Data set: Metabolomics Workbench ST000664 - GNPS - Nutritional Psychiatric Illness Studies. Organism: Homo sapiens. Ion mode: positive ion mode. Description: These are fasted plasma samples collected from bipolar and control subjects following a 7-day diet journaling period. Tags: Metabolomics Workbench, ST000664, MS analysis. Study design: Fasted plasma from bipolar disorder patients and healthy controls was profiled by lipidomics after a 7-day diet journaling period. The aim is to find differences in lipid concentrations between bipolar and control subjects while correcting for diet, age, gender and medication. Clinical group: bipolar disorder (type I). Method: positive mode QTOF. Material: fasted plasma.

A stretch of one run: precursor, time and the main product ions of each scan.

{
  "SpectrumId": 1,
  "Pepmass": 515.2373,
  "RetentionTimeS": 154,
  "mz": [146.870, 148.885, 148.893, 195.037, 217.022, 232.983, 247.164, 250.982, 250.997, 265.177, 273.187, 321.208, 339.212, 395.120, 421.227, 452.412, 455.100, 455.149, 455.163, 462.388, 480.293, 480.395, 480.415, 497.289, 498.422, 498.430, 515.239],
  "intensity": [2, 2, 1, 1, 2, 29, 2, 1, 3, 3, 2, 2, 1, 1, 1, 1, 1, 2, 3, 1, 1, 2, 1, 1, 1, 1, 100]
}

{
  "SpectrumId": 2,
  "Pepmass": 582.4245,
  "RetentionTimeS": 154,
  "mz": [104.107, 184.073, 300.290, 506.361, 524.370, 582.423],
  "intensity": [3, 12, 15, 7, 100, 11]
}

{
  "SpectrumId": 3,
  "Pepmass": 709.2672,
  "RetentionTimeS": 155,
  "mz": [148.887, 184.070, 232.984, 250.990, 324.905, 342.914, 377.226, 427.013, 445.019, 445.055, 515.228, 515.260, 526.368, 567.345, 589.498, 649.309, 649.410, 651.442, 691.274, 709.269],
  "intensity": [2, 2, 4, 1, 9, 2, 2, 100, 12, 1, 2, 1, 2, 1, 3, 1, 2, 5, 2, 91]
}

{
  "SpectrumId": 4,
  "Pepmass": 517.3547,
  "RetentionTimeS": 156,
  "mz": [59.061, 116.968, 175.018, 175.166, 195.037, 217.021, 218.051, 219.138, 235.079, 237.150, 245.153, 247.170, 293.217, 301.209, 321.214, 321.238, 321.268, 459.275, 459.310, 515.699, 515.734, 517.354],
  "intensity": [1, 1, 1, 1, 13, 1, 1, 1, 11, 4, 2, 2, 2, 2, 1, 1, 3, 9, 2, 1, 2, 100]
}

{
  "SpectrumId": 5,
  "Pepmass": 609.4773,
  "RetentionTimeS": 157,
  "mz": [184.071, 195.035, 280.237, 326.186, 327.227, 415.211, 489.327, 510.358, 549.255, 549.348, 551.389, 574.434, 574.473, 592.466, 609.472],
  "intensity": [2, 1, 1, 2, 100, 15, 2, 2, 2, 1, 6, 2, 1, 4, 19]
}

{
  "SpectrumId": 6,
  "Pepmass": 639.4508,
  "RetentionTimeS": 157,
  "mz": [327.219, 335.128, 339.036, 357.199, 359.214, 359.245, 361.232, 394.088, 445.255, 471.131, 526.170, 526.194, 527.185, 579.134, 579.166, 579.323, 579.391, 582.242, 583.244, 583.289, 586.507, 603.495, 604.491, 621.459, 622.442, 622.522, 637.345, 639.453],
  "intensity": [1, 1, 1, 2, 4, 1, 3, 4, 1, 2, 3, 1, 6, 1, 1, 2, 2, 5, 24, 2, 1, 1, 1, 1, 2, 1, 1, 100]
}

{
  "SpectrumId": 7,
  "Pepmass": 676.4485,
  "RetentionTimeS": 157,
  "mz": [184.073, 195.035, 267.123, 268.132, 269.126, 323.184, 324.188, 325.193, 415.168, 417.174, 434.188, 435.187, 471.253, 473.250, 490.254, 491.253, 528.297, 529.304, 546.319, 547.320, 585.364, 603.395, 616.180, 618.480, 640.456, 641.460, 659.428, 676.456],
  "intensity": [17, 2, 4, 2, 2, 4, 6, 2, 2, 2, 3, 3, 2, 5, 4, 5, 4, 7, 4, 9, 3, 4, 9, 4, 3, 1, 5, 100]
}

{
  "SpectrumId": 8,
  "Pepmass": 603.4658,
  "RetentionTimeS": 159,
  "mz": [59.062, 321.210, 323.275, 339.220, 395.193, 413.209, 483.145, 483.215, 541.283, 543.213, 543.250, 567.393, 603.461],
  "intensity": [4, 100, 3, 16, 3, 1, 1, 2, 3, 6, 3, 5, 81]
}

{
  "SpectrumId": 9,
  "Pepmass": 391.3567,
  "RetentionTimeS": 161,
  "mz": [59.062, 89.060, 89.067, 116.969, 117.971, 123.116, 133.093, 149.024, 167.041, 177.092, 177.116, 195.038, 195.122, 196.034, 196.046, 197.035, 197.044, 207.099, 251.050, 279.147, 283.158, 287.053, 320.197, 331.038, 331.065, 356.290, 373.066, 391.355],
  "intensity": [3, 19, 8, 9, 4, 10, 9, 100, 16, 9, 5, 9, 65, 9, 6, 4, 10, 6, 10, 2, 2, 9, 2, 10, 7, 20, 10, 58]
}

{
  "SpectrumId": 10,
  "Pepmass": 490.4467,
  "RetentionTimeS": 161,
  "mz": [100.113, 295.194, 296.197, 297.196, 309.205, 310.198, 310.216, 313.196, 314.201, 353.264, 369.224, 370.220, 370.239, 430.255, 455.368, 490.443],
  "intensity": [35, 22, 34, 3, 8, 7, 4, 3, 13, 2, 6, 3, 6, 75, 2, 100]
}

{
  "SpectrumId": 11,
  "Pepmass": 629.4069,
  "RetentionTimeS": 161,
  "mz": [116.961, 131.073, 134.977, 177.109, 195.037, 217.023, 238.998, 416.261, 416.274, 435.343, 540.454, 569.257, 599.812, 612.406, 612.479, 629.410],
  "intensity": [5, 5, 4, 6, 100, 15, 6, 6, 9, 3, 11, 11, 34, 11, 4, 34]
}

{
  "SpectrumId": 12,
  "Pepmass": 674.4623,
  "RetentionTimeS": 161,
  "mz": [149.061, 163.111, 219.174, 267.121, 323.185, 365.193, 379.249, 393.083, 415.173, 433.185, 469.743, 471.237, 487.712, 489.245, 525.191, 525.618, 527.298, 545.310, 581.247, 583.363, 601.371, 637.306, 639.424, 657.434, 674.461],
  "intensity": [1, 2, 3, 36, 49, 1, 6, 1, 30, 32, 1, 36, 1, 46, 1, 1, 61, 79, 3, 9, 40, 2, 9, 20, 100]
}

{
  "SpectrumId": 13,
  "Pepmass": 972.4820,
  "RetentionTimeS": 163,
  "mz": [525.177, 581.242, 637.304, 638.310, 654.330, 655.335, 972.479],
  "intensity": [3, 18, 100, 4, 24, 1, 15]
}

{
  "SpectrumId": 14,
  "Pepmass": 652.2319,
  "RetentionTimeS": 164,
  "mz": [184.070, 184.083, 295.188, 296.188, 321.202, 322.205, 416.232, 635.295, 637.320],
  "intensity": [14, 3, 11, 6, 8, 6, 7, 100, 3]
}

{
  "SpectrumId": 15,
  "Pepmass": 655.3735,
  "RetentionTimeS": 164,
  "mz": [337.024, 338.027, 393.086, 394.090, 469.116, 470.121, 525.180, 526.183, 581.242, 582.244, 636.264, 637.305, 638.306, 639.316],
  "intensity": [4, 2, 4, 3, 2, 3, 6, 14, 14, 41, 2, 6, 100, 2]
}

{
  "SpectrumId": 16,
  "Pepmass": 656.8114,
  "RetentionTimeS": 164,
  "mz": [337.027, 338.025, 339.027, 393.086, 394.092, 395.093, 470.126, 471.122, 525.176, 526.184, 527.187, 528.188, 581.240, 582.246, 583.248, 584.254, 637.306, 638.307, 639.312, 640.312, 654.326, 656.808],
  "intensity": [3, 2, 1, 2, 2, 2, 1, 1, 5, 7, 9, 1, 14, 14, 43, 9, 38, 9, 100, 25, 4, 7]
}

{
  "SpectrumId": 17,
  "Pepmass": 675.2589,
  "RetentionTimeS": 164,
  "mz": [267.122, 268.127, 323.185, 324.186, 380.249, 415.176, 416.179, 433.180, 434.185, 471.233, 471.251, 472.238, 472.264, 489.241, 489.263, 490.253, 527.299, 528.298, 545.310, 546.315, 584.333, 584.370, 601.374, 602.375, 640.428, 658.436, 673.128, 675.261],
  "intensity": [5, 3, 7, 4, 1, 3, 3, 3, 5, 1, 1, 3, 1, 2, 2, 5, 4, 10, 6, 16, 1, 2, 1, 7, 1, 5, 1, 100]
}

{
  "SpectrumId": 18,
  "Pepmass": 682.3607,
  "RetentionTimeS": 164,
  "mz": [393.088, 525.184, 563.259, 581.239, 637.307, 665.477, 680.158, 682.361],
  "intensity": [1, 4, 1, 10, 18, 1, 1, 100]
}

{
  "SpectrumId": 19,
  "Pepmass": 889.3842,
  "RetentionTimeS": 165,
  "mz": [59.063, 116.968, 195.036, 252.289, 253.089, 695.357, 831.340, 889.386],
  "intensity": [8, 1, 26, 2, 100, 24, 4, 18]
}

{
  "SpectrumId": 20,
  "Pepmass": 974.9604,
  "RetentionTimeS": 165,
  "mz": [337.300, 525.185, 581.245, 582.249, 637.304, 638.305, 639.311, 640.306, 640.330, 644.306, 654.332, 655.328, 659.285, 660.291, 966.440, 974.960],
  "intensity": [1, 3, 17, 1, 100, 7, 6, 2, 2, 2, 16, 1, 83, 4, 1, 41]
}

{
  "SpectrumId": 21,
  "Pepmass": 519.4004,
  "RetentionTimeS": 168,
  "mz": [59.067, 239.161, 295.196, 303.231, 311.115, 325.270, 325.281, 429.248, 502.397, 517.816, 519.399],
  "intensity": [1, 22, 4, 10, 1, 6, 1, 2, 1, 1, 100]
}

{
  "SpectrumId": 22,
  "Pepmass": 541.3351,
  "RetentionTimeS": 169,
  "mz": [114.958, 116.966, 121.102, 123.121, 133.080, 134.980, 168.980, 177.117, 195.035, 211.106, 217.022, 221.136, 225.185, 238.183, 261.140, 327.207, 328.201, 353.261, 373.971, 406.349, 470.386, 470.418, 470.443, 488.414, 488.427, 506.426, 524.409, 524.434],
  "intensity": [1, 8, 1, 1, 2, 3, 1, 4, 100, 2, 1, 2, 2, 4, 4, 16, 13, 2, 1, 2, 5, 8, 2, 12, 3, 47, 1, 35]
}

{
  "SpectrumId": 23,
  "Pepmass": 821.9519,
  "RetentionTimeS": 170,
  "mz": [349.232, 353.267, 429.199, 491.194, 491.272, 491.327, 491.354, 492.170, 492.320, 581.235, 581.260, 637.312, 659.273, 659.305, 699.504, 721.496, 755.840, 762.492],
  "intensity": [11, 83, 21, 18, 14, 27, 32, 38, 9, 24, 5, 100, 55, 91, 11, 11, 6, 22]
}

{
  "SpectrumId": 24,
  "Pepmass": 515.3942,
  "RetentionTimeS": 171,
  "mz": [131.001, 184.987, 195.035, 200.179, 217.180, 217.194, 218.184, 231.141, 295.190, 295.205, 313.201, 350.261, 353.250, 353.270, 361.188, 361.215, 370.226, 387.249, 391.211, 409.224, 444.375, 455.184, 455.221, 455.238, 479.203, 497.326, 498.449, 515.394],
  "intensity": [3, 8, 7, 6, 13, 3, 4, 11, 17, 14, 11, 89, 4, 11, 11, 8, 5, 8, 4, 35, 6, 4, 38, 21, 8, 5, 14, 100]
}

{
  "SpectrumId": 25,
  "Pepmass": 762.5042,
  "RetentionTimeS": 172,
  "mz": [184.074, 295.196, 296.203, 313.209, 351.213, 369.230, 387.246, 388.248, 429.243, 430.261, 431.252, 431.264, 432.227, 450.233, 450.249, 607.451, 607.472, 608.482, 625.460, 625.475, 626.465, 626.487, 699.500, 699.521, 700.451, 700.512, 702.524, 762.505],
  "intensity": [1, 17, 2, 2, 1, 8, 4, 1, 1, 2, 2, 1, 60, 1, 3, 2, 1, 2, 1, 2, 2, 4, 2, 1, 1, 18, 3, 100]
}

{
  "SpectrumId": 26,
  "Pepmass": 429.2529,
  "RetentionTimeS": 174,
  "mz": [112.992, 131.003, 195.037, 295.194, 313.205, 339.221, 369.229, 371.058, 383.334, 429.254],
  "intensity": [1, 1, 2, 100, 14, 1, 15, 6, 4, 87]
}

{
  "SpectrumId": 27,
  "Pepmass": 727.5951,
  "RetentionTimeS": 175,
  "mz": [59.063, 116.968, 117.976, 134.980, 184.082, 195.037, 196.041, 197.039, 253.092, 397.239, 533.303, 533.363, 533.388, 563.269, 563.295, 642.480, 664.487, 665.264, 667.481, 683.420, 710.549, 727.594],
  "intensity": [15, 17, 3, 3, 5, 100, 31, 13, 43, 7, 15, 15, 3, 12, 12, 13, 7, 3, 29, 10, 14, 38]
}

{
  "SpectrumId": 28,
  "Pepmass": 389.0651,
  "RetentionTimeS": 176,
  "mz": [116.968, 134.979, 152.986, 195.036, 329.008, 371.054, 389.062],
  "intensity": [28, 5, 2, 100, 1, 19, 7]
}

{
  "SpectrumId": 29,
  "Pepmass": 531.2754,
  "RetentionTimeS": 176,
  "mz": [91.054, 103.059, 107.083, 111.043, 117.070, 117.079, 119.086, 129.054, 133.066, 135.081, 195.036, 201.132, 220.122, 235.141, 235.151, 237.159, 243.100, 261.109, 263.126, 307.108, 307.123, 350.974, 397.199, 397.229, 411.177, 427.037, 529.588, 531.271],
  "intensity": [2, 1, 1, 2, 1, 1, 46, 1, 10, 2, 2, 1, 1, 1, 2, 2, 2, 1, 11, 1, 3, 1, 9, 1, 7, 1, 2, 100]
}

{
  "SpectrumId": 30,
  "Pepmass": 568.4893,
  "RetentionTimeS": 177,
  "mz": [95.085, 97.103, 149.137, 173.126, 195.035, 223.168, 279.230, 363.315, 389.339, 399.360, 401.354, 415.352, 417.352, 417.375, 421.345, 421.402, 435.339, 464.227, 479.413, 497.434, 510.305, 510.397, 515.381, 515.429, 515.447, 533.452, 551.460, 568.483],
  "intensity": [3, 2, 3, 3, 3, 3, 4, 6, 2, 2, 2, 4, 4, 5, 4, 2, 3, 4, 3, 25, 9, 9, 5, 3, 27, 100, 34, 13]
}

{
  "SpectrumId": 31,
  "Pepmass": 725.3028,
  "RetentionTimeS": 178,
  "mz": [59.066, 116.967, 134.977, 195.035, 389.059, 427.010, 527.195, 531.289, 582.245, 603.003, 603.030, 621.004, 621.027, 621.049, 725.299],
  "intensity": [1, 8, 2, 100, 1, 9, 5, 2, 1, 1, 2, 1, 3, 3, 48]
}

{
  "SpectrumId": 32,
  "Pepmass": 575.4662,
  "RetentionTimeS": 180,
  "mz": [147.121, 195.037, 218.015, 321.215, 395.248, 396.252, 399.324, 403.361, 411.180, 411.323, 433.331, 433.352, 445.335, 447.344, 447.361, 455.258, 459.370, 461.359, 515.209, 515.218, 515.242, 515.252, 515.359, 539.441, 557.457, 557.490, 558.388, 575.464],
  "intensity": [3, 6, 4, 3, 3, 3, 4, 5, 2, 3, 8, 2, 4, 2, 2, 5, 3, 4, 7, 3, 3, 4, 3, 6, 35, 2, 2, 100]
}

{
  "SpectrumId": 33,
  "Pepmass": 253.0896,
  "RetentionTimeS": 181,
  "mz": [59.063, 88.937, 114.953, 116.968, 134.978, 152.988, 195.036, 253.091],
  "intensity": [37, 3, 3, 63, 6, 2, 100, 11]
}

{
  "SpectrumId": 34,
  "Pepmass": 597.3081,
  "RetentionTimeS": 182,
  "mz": [59.063, 195.030, 245.228, 279.235, 280.236, 281.246, 281.265, 299.255, 317.272, 318.208, 319.224, 403.189, 406.372, 508.479, 526.467, 535.268, 537.202, 543.481, 544.471, 544.500, 561.487, 562.489, 579.465, 579.495, 580.501, 580.525, 595.412, 597.309],
  "intensity": [13, 1, 1, 1, 1, 6, 2, 2, 4, 1, 1, 1, 1, 1, 1, 2, 2, 2, 3, 4, 4, 19, 1, 6, 3, 2, 1, 100]
}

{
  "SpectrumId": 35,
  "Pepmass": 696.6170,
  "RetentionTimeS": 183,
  "mz": [59.062, 89.060, 100.113, 217.016, 253.087, 281.240, 309.292, 355.229, 356.208, 581.262, 581.536, 581.569, 634.281, 634.443, 635.442, 635.482, 636.241, 636.321, 636.389, 636.455, 636.509, 636.549, 637.418, 678.394, 679.410, 679.453, 679.506, 696.619],
  "intensity": [17, 2, 17, 3, 1, 4, 3, 3, 6, 9, 39, 1, 2, 3, 7, 3, 2, 1, 1, 79, 5, 1, 1, 4, 4, 4, 3, 100]
}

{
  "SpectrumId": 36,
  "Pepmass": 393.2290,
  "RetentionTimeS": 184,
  "mz": [59.062, 69.085, 149.025, 195.031, 199.127, 217.030, 232.987, 251.195, 289.001, 376.255, 393.232],
  "intensity": [10, 4, 73, 18, 19, 13, 20, 28, 7, 55, 100]
}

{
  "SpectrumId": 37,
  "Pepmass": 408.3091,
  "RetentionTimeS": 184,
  "mz": [81.019, 94.026, 136.076, 137.079, 149.023, 150.090, 164.104, 178.118, 192.136, 195.121, 206.116, 206.151, 220.168, 221.174, 222.182, 222.193, 236.161, 248.159, 249.165, 250.176, 266.174, 362.303, 373.314, 391.291, 391.333, 391.357, 406.290, 408.308],
  "intensity": [11, 5, 4, 2, 4, 5, 8, 6, 4, 6, 2, 10, 7, 52, 3, 2, 3, 8, 3, 100, 35, 20, 4, 3, 3, 2, 23, 69]
}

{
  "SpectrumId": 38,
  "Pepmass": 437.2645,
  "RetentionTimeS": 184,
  "mz": [59.062, 116.981, 195.040, 256.963, 256.994, 274.972, 316.990, 402.339, 437.260],
  "intensity": [26, 2, 4, 100, 3, 10, 11, 13, 23]
}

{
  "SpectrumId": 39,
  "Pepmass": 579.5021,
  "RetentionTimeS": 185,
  "mz": [59.062, 79.058, 119.100, 120.089, 280.231, 281.243, 391.378, 391.402, 510.225, 543.481, 561.487, 561.523, 562.379],
  "intensity": [13, 4, 7, 7, 5, 13, 3, 12, 14, 24, 100, 4, 14]
}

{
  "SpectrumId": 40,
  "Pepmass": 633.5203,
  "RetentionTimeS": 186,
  "mz": [59.062, 100.111, 103.087, 119.089, 195.027, 250.177, 299.172, 353.200, 365.093, 529.220, 533.262, 533.293, 534.268, 534.294, 573.312, 615.407, 616.457, 633.516],
  "intensity": [12, 7, 4, 4, 4, 2, 4, 12, 2, 5, 6, 8, 9, 18, 4, 4, 4, 100]
}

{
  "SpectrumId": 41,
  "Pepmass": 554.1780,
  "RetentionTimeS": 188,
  "mz": [73.049, 207.031, 223.063, 225.042, 225.051, 250.966, 265.016, 266.989, 267.001, 281.048, 281.061, 297.080, 299.090, 341.012, 341.028, 355.071, 360.236, 371.099, 415.033, 419.180, 420.198, 445.116, 492.223, 503.111, 519.144, 537.153, 552.488, 554.184],
  "intensity": [4, 10, 25, 1, 3, 2, 2, 4, 17, 17, 12, 12, 3, 1, 5, 74, 2, 100, 2, 5, 5, 4, 1, 2, 6, 4, 4, 25]
}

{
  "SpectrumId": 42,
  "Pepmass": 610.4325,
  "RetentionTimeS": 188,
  "mz": [141.018, 151.076, 175.077, 217.084, 221.083, 247.094, 293.102, 295.230, 355.070, 415.032, 417.374, 434.379, 441.367, 482.381, 529.459, 547.459, 557.374, 557.451, 557.475, 575.408, 575.456, 575.482, 593.390, 593.424, 593.456, 593.489, 608.430, 610.428],
  "intensity": [1, 34, 5, 4, 5, 2, 3, 3, 8, 2, 76, 6, 8, 13, 2, 2, 21, 4, 3, 2, 4, 7, 3, 5, 3, 9, 2, 100]
}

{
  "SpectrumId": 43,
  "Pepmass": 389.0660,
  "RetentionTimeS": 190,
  "mz": [114.953, 116.968, 134.978, 152.991, 195.036, 329.006, 371.054, 389.062],
  "intensity": [1, 31, 4, 2, 100, 2, 24, 10]
}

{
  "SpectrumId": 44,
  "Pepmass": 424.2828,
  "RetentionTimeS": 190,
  "mz": [71.088, 89.062, 96.995, 133.084, 149.023, 151.095, 195.122, 237.151, 239.146, 239.160, 252.141, 265.134, 266.154, 323.219, 323.238, 323.249, 361.296, 363.965, 364.196, 389.336, 407.336, 422.262, 424.283],
  "intensity": [1, 3, 3, 5, 14, 1, 3, 37, 25, 5, 3, 2, 21, 9, 2, 6, 8, 10, 5, 4, 24, 4, 100]
}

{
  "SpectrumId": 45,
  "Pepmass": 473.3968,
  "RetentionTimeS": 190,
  "mz": [59.062, 70.069, 88.077, 105.073, 116.965, 134.978, 195.035, 228.195, 237.078, 237.089, 244.191, 279.081, 279.098, 420.370, 429.174, 473.399],
  "intensity": [9, 5, 37, 2, 6, 4, 41, 3, 9, 3, 1, 6, 23, 2, 3, 100]
}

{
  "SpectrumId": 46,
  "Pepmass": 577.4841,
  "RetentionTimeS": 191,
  "mz": [59.062, 81.078, 119.087, 120.089, 135.116, 149.124, 195.036, 195.059, 263.129, 279.239, 321.199, 347.257, 443.170, 447.349, 455.204, 463.375, 477.389, 515.220, 517.349, 532.275, 541.465, 559.466, 559.513, 575.570, 577.492],
  "intensity": [5, 2, 12, 4, 6, 6, 27, 6, 5, 9, 2, 6, 4, 2, 2, 11, 2, 5, 17, 41, 12, 100, 2, 7, 63]
}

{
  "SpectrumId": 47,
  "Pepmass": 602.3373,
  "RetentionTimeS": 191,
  "mz": [184.068, 217.010, 217.022, 221.174, 250.177, 266.177, 321.256, 362.310, 406.298, 408.310, 495.186, 540.180, 584.365, 584.459, 585.414, 602.344],
  "intensity": [4, 8, 29, 30, 40, 6, 7, 6, 14, 100, 9, 7, 9, 2, 7, 41]
}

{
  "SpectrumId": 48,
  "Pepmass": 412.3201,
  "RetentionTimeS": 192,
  "mz": [57.070, 71.093, 89.058, 99.119, 100.112, 107.073, 148.886, 150.033, 217.015, 218.020, 232.983, 250.988, 275.254, 293.005, 311.021, 352.048, 395.286, 395.294, 395.394, 412.319],
  "intensity": [1, 4, 5, 2, 12, 19, 11, 1, 20, 21, 24, 10, 100, 28, 6, 17, 7, 4, 5, 34]
}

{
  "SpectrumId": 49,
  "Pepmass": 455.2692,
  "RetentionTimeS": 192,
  "mz": [98.978, 150.028, 232.983, 256.142, 261.102, 261.111, 321.208, 335.042, 335.228, 339.219, 339.230, 351.065, 356.323, 394.987, 395.248, 397.314, 420.352, 455.267],
  "intensity": [1, 1, 4, 1, 3, 6, 100, 1, 2, 2, 3, 1, 1, 2, 25, 4, 3, 54]
}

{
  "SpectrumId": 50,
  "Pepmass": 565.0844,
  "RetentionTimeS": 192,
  "mz": [116.968, 195.035, 268.939, 268.953, 294.999, 311.001, 329.006, 353.039, 371.053],
  "intensity": [3, 25, 1, 2, 2, 3, 13, 3, 100]
}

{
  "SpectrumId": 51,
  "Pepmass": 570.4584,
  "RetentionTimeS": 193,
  "mz": [89.059, 89.108, 133.086, 177.112, 279.219, 283.169, 371.227, 375.322, 397.331, 419.373, 428.977, 429.016, 432.310, 450.000, 459.032, 466.245, 481.419, 481.433, 499.443, 499.479, 517.438, 517.463, 535.467, 535.495, 553.408, 553.433, 553.475, 570.453],
  "intensity": [4, 1, 9, 8, 1, 1, 43, 4, 2, 2, 2, 2, 3, 2, 1, 3, 2, 2, 22, 4, 2, 17, 18, 1, 5, 8, 25, 100]
}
